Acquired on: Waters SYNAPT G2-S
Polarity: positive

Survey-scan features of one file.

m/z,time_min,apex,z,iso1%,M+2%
130.967,6.61,1.1e3,-,-,-
245.894,6.61,9.5e2,-,-,-
683.418,6.67,3.2e3,-,-,-
478.329,6.67,1.6e3,-,-,-
834.596,6.67,1.4e3,-,-,-
832.579,6.67,1.2e3,-,-,-
321.210,6.67,8.1e2,-,-,-
847.784,6.67,8.0e2,-,-,-
419.242,6.73,3.3e3,-,-,-
185.115,6.81,1.4e3,-,-,-
158.961,6.81,1.1e3,-,-,-
750.544,6.81,9.8e2,-,-,-
399.770,6.81,8.9e2,-,-,-
741.460,6.87,3.5e3,-,-,-
748.521,6.87,7.9e2,-,-,-
492.289,6.95,3.4e3,-,-,-
785.487,6.95,2.4e3,-,-,-
536.315,7.01,2.7e3,-,-,-
789.617,7.01,1.5e3,-,-,-
814.765,7.01,9.4e2,-,-,-
715.197,7.01,9.3e2,-,-,-
813.797,7.01,6.1e2,-,-,-
734.567,7.09,1.3e3,-,-,-
832.589,7.09,8.7e2,-,-,-
587.349,7.15,3.3e3,2,55,-
843.524,7.15,2.4e3,-,-,-
609.362,7.15,2.3e3,-,-,-
631.372,7.15,1.9e3,-,-,-
217.105,7.21,1.2e3,-,-,-
261.146,7.21,1.2e3,-,-,-
412.777,7.21,9.3e2,-,-,-
616.871,7.29,3.0e3,-,-,-
660.397,7.29,2.0e3,2,86,-
639.387,7.29,1.7e3,-,-,-
811.585,7.29,1.7e3,-,-,-
558.316,7.29,9.3e2,-,-,-
403.229,7.35,1.7e3,-,-,-
319.193,7.35,1.0e3,-,-,-
689.415,7.43,4.0e3,2,61,-
467.274,7.43,2.9e3,-,-,-
715.029,7.43,6.5e2,-,-,-
479.333,7.43,5.9e2,-,-,-
543.316,7.49,2.0e3,-,-,-
289.179,7.49,2.0e3,-,-,-
502.322,7.49,1.5e3,-,-,-
635.396,7.49,1.1e3,-,-,-
833.584,7.49,1.0e3,-,-,-
279.094,7.49,9.0e2,-,-,-
215.890,7.49,9.0e2,-,-,-
748.251,7.49,7.5e2,-,-,-
442.595,7.57,3.5e3,-,-,-
515.972,7.57,3.1e3,-,-,-
279.158,7.57,2.1e3,-,-,-
454.263,7.57,2.1e3,-,-,-
215.127,7.57,1.7e3,-,-,-
194.118,7.57,1.1e3,-,-,-
184.886,7.57,9.7e2,-,-,-
789.604,7.57,8.4e2,-,-,-
744.551,7.57,8.2e2,-,-,-
727.442,7.57,7.1e2,-,-,-
597.378,7.63,3.1e3,-,-,-
594.021,7.63,2.0e3,-,-,-
682.402,7.63,1.4e3,-,-,-
171.149,7.63,9.1e2,-,-,-
173.079,7.69,9.5e2,-,-,-
102.955,7.69,7.0e2,-,-,-
100.957,7.77,3.8e3,-,-,-
115.964,7.77,3.1e3,-,-,-
275.163,7.77,2.4e3,-,-,-
461.271,7.77,1.5e3,-,-,-
483.283,7.77,1.5e3,-,-,-
475.287,7.83,3.0e3,-,-,-
477.276,7.83,2.8e3,-,-,-
170.096,7.83,1.4e3,-,-,-
627.905,7.92,3.8e3,2,52,-
579.677,7.92,2.3e3,-,-,-
695.418,7.92,2.0e3,-,-,-
815.693,7.92,1.8e3,-,-,-
553.351,7.98,3.9e3,-,-,-
531.341,7.98,3.7e3,-,-,-
651.391,7.98,2.9e3,-,-,-
700.957,8.06,2.7e3,-,-,-
647.725,8.12,3.4e3,-,-,-
789.615,8.12,2.1e3,-,-,-
762.590,8.18,2.8e3,-,-,-
806.506,8.27,4.0e3,-,-,-
581.352,8.27,3.9e3,-,-,-
640.399,8.27,3.9e3,-,-,-
613.699,8.27,3.5e3,-,-,-
296.189,8.41,3.4e3,-,-,-
842.534,10.42,3.4e3,-,-,-
758.986,10.48,3.9e3,-,-,-
810.918,10.48,3.8e3,-,-,-
810.124,10.56,3.7e3,-,-,-
783.305,10.56,3.7e3,-,-,-
782.909,10.56,3.7e3,-,-,-
731.273,10.56,3.6e3,-,-,-
721.447,10.56,3.6e3,-,-,-
809.331,10.56,3.4e3,-,-,-
828.041,10.56,3.3e3,-,-,-
702.456,10.62,3.9e3,-,-,-
781.999,10.62,3.9e3,-,-,-
767.083,10.62,3.6e3,-,-,-
737.963,10.62,3.3e3,-,-,-
822.127,10.68,3.9e3,-,-,-
737.869,10.68,3.8e3,-,-,-
783.903,10.68,3.6e3,-,-,-
801.010,10.68,3.5e3,-,-,-
839.340,10.68,3.3e3,-,-,-
809.128,10.68,2.8e3,-,-,-
807.715,10.76,3.7e3,-,-,-
753.695,10.76,3.4e3,-,-,-
745.880,10.76,3.2e3,-,-,-
722.959,10.76,2.7e3,-,-,-
707.856,10.82,3.7e3,-,-,-
796.333,10.82,3.5e3,-,-,-
698.453,10.82,3.5e3,-,-,-
664.422,10.82,3.4e3,-,-,-
756.501,10.82,3.3e3,-,-,-
711.847,10.82,3.3e3,-,-,-
824.932,10.91,3.7e3,-,-,-
782.482,10.91,3.5e3,-,-,-
724.276,10.91,3.5e3,-,-,-
723.652,10.91,3.2e3,-,-,-
732.966,10.91,3.1e3,-,-,-
778.104,10.91,3.1e3,-,-,-
720.656,10.97,3.7e3,-,-,-
761.874,10.97,3.5e3,-,-,-
694.632,10.97,3.5e3,-,-,-
747.889,10.97,3.3e3,-,-,-
777.991,10.97,3.2e3,-,-,-
780.115,10.97,2.8e3,-,-,-
760.686,10.97,2.7e3,-,-,-
777.903,11.05,4.0e3,-,-,-
689.450,11.05,3.9e3,-,-,-
804.009,11.05,3.9e3,-,-,-
787.103,11.05,3.8e3,-,-,-
777.317,11.05,3.7e3,-,-,-
807.321,11.05,3.7e3,-,-,-
765.994,11.05,3.7e3,-,-,-
702.053,11.05,3.5e3,-,-,-
785.917,11.05,3.1e3,-,-,-
751.882,11.05,3.0e3,-,-,-
700.945,11.05,2.9e3,-,-,-
667.421,11.05,2.8e3,-,-,-
711.647,11.05,2.7e3,-,-,-
765.308,11.11,4.0e3,-,-,-
819.329,11.11,3.6e3,-,-,-
714.058,11.11,3.3e3,-,-,-
773.677,11.11,3.3e3,-,-,-
716.470,11.11,3.2e3,-,-,-
763.299,11.11,3.1e3,-,-,-
782.094,11.11,3.1e3,-,-,-
781.100,11.11,3.1e3,-,-,-
782.520,11.11,3.0e3,-,-,-
794.295,11.11,3.0e3,-,-,-
768.895,11.11,2.7e3,-,-,-
760.499,11.17,3.4e3,-,-,-
692.457,11.17,3.2e3,-,-,-
755.671,11.25,3.9e3,-,-,-
714.653,11.25,3.9e3,-,-,-
769.489,11.25,3.8e3,-,-,-
655.419,11.25,3.8e3,-,-,-
794.102,11.25,3.6e3,-,-,-
763.686,11.25,3.4e3,-,-,-
748.471,11.25,3.2e3,-,-,-
753.499,11.25,3.1e3,-,-,-
816.512,11.25,3.1e3,-,-,-
739.087,11.25,3.0e3,-,-,-
734.273,11.25,3.0e3,-,-,-
788.717,11.25,2.8e3,-,-,-
752.674,11.25,2.7e3,-,-,-
809.334,11.25,2.6e3,-,-,-
766.095,11.25,2.1e3,-,-,-
772.299,11.31,3.6e3,-,-,-
780.904,11.31,3.6e3,-,-,-
810.124,11.31,3.5e3,-,-,-
711.443,11.31,3.2e3,-,-,-
801.708,11.31,3.1e3,-,-,-
756.295,11.31,3.1e3,-,-,-
773.326,11.31,3.0e3,-,-,-
805.707,11.31,2.8e3,-,-,-
787.520,11.31,2.8e3,-,-,-
742.880,11.31,2.7e3,-,-,-
759.984,11.31,2.7e3,-,-,-
789.708,11.31,2.4e3,-,-,-
772.097,11.39,3.8e3,-,-,-
767.476,11.39,3.6e3,-,-,-
743.465,11.39,3.5e3,-,-,-
776.515,11.39,3.5e3,-,-,-
784.499,11.39,3.4e3,-,-,-
793.109,11.39,3.2e3,-,-,-
792.908,11.39,3.2e3,-,-,-
771.106,11.39,3.2e3,-,-,-
814.527,11.39,3.2e3,-,-,-
800.528,11.39,3.2e3,-,-,-
716.456,11.39,3.2e3,-,-,-
734.313,11.39,3.0e3,-,-,-
797.002,11.39,2.9e3,-,-,-
709.454,11.39,2.8e3,-,-,-
